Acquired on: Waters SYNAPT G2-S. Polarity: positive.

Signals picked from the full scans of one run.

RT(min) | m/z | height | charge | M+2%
0.55 | 239.146 | 1.0e5 | - | -
0.60 | 261.088 | 3.5e6 | 1 | 3
0.60 | 299.044 | 8.2e5 | 1 | 9
0.60 | 280.092 | 6.0e5 | 1 | -
0.60 | 104.107 | 2.2e5 | 1 | -
0.60 | 315.018 | 2.7e4 | - | -
0.65 | 221.019 | 7.6e4 | - | -
0.65 | 296.066 | 6.5e4 | - | -
0.65 | 191.077 | 4.7e4 | - | -
0.65 | 202.180 | 4.4e4 | - | -
0.65 | 353.116 | 1.5e4 | - | -
0.75 | 379.127 | 4.0e4 | - | -
0.75 | 366.139 | 3.9e4 | - | -
0.75 | 301.141 | 2.8e4 | - | -
0.81 | 365.277 | 4.5e4 | 1 | -
0.81 | 381.251 | 2.6e4 | - | -
0.81 | 240.232 | 1.7e4 | - | -
0.86 | 288.290 | 4.8e5 | - | -
0.86 | 304.299 | 1.2e5 | - | -
0.86 | 263.146 | 2.2e4 | 1 | -
0.91 | 642.330 | 1.4e5 | 1 | 6
0.96 | 393.306 | 1.7e4 | - | -
1.04 | 363.133 | 9.8e6 | 1 | 3
1.04 | 466.079 | 1.5e5 | - | -
1.04 | 316.321 | 8.7e4 | - | -
1.09 | 520.338 | 5.1e4 | - | -
1.09 | 332.331 | 4.7e4 | - | -
1.14 | 582.273 | 2.2e5 | 1 | 4
1.14 | 186.058 | 6.8e4 | - | -
1.14 | 326.378 | 6.5e4 | - | -
1.14 | 600.284 | 3.0e4 | - | -
1.14 | 590.425 | 3.0e4 | - | -
1.19 | 546.399 | 1.5e4 | - | -
1.24 | 767.390 | 2.5e4 | - | -
1.29 | 496.339 | 5.9e5 | 1 | -
1.29 | 518.321 | 7.0e4 | - | -
1.34 | 522.355 | 4.0e4 | - | -
1.57 | 735.398 | 3.6e6 | - | -
1.57 | 714.467 | 8.5e5 | - | -
1.62 | 366.298 | 1.9e5 | - | -
1.67 | 358.368 | 3.6e4 | - | -
1.72 | 582.272 | 9.4e4 | - | -
1.72 | 642.330 | 1.8e4 | - | -
1.72 | 600.284 | 1.5e4 | - | -
1.77 | 524.371 | 2.6e5 | 1 | -
1.77 | 562.327 | 3.6e4 | - | -
1.82 | 256.263 | 1.9e4 | - | -
2.30 | 372.347 | 2.8e4 | - | -
2.63 | 284.294 | 1.7e4 | - | -
2.74 | 310.310 | 1.7e4 | - | -
3.65 | 637.970 | 4.2e4 | 1 | -
3.65 | 747.533 | 2.8e4 | 2 | -
3.70 | 615.455 | 5.6e4 | - | -
3.70 | 593.441 | 4.4e4 | 1 | -
3.70 | 571.428 | 3.4e4 | - | -
3.70 | 667.478 | 1.8e4 | 2 | -
3.75 | 623.452 | 2.0e4 | - | -
3.75 | 769.546 | 1.9e4 | - | -
3.80 | 338.342 | 3.7e5 | 1 | -
3.80 | 441.297 | 9.4e4 | 1 | 5
3.80 | 195.036 | 8.4e4 | - | -
3.80 | 217.018 | 3.0e4 | - | -
3.80 | 321.315 | 2.5e4 | 1 | -
3.85 | 725.520 | 3.6e4 | 2 | -
3.85 | 593.944 | 3.0e4 | - | -
3.85 | 645.466 | 2.1e4 | 2 | -
3.85 | 601.440 | 1.8e4 | 2 | -
3.85 | 704.510 | 1.7e4 | - | -
3.93 | 413.266 | 1.1e5 | 1 | -
3.93 | 637.468 | 6.0e4 | 1 | -
3.93 | 659.481 | 5.8e4 | 2 | -
3.93 | 681.494 | 5.3e4 | 2 | -
3.93 | 429.240 | 5.1e4 | 1 | -
3.93 | 703.507 | 4.6e4 | 2 | -
3.93 | 571.930 | 2.2e4 | - | -
3.93 | 689.492 | 1.7e4 | 1 | -
3.93 | 549.917 | 1.6e4 | 2 | -
3.93 | 770.048 | 1.5e4 | 2 | -
3.98 | 615.956 | 3.8e4 | 2 | -
3.98 | 527.401 | 1.6e4 | 2 | -
4.08 | 127.148 | 1.5e4 | - | -
4.23 | 457.271 | 4.6e4 | - | -
4.28 | 549.416 | 2.7e4 | - | -
4.28 | 219.175 | 1.9e4 | - | -
4.46 | 455.313 | 1.7e4 | 1 | -
4.89 | 778.538 | 4.3e4 | - | -
4.95 | 679.510 | 5.2e4 | 1 | -
4.95 | 717.466 | 1.8e4 | - | -
4.95 | 701.494 | 1.5e4 | - | -
5.00 | 701.558 | 4.8e4 | 1 | -
5.00 | 739.514 | 2.5e4 | - | -
5.00 | 723.540 | 1.7e4 | - | -
5.10 | 704.521 | 2.3e5 | 1 | 8
5.10 | 742.478 | 6.9e4 | 1 | -
5.10 | 804.553 | 2.4e4 | - | -
5.15 | 679.470 | 3.5e4 | - | -
5.15 | 623.503 | 3.1e4 | - | -
5.20 | 754.537 | 1.7e5 | 1 | 10
5.38 | 780.552 | 1.5e5 | 1 | -
5.38 | 818.510 | 4.1e4 | - | -
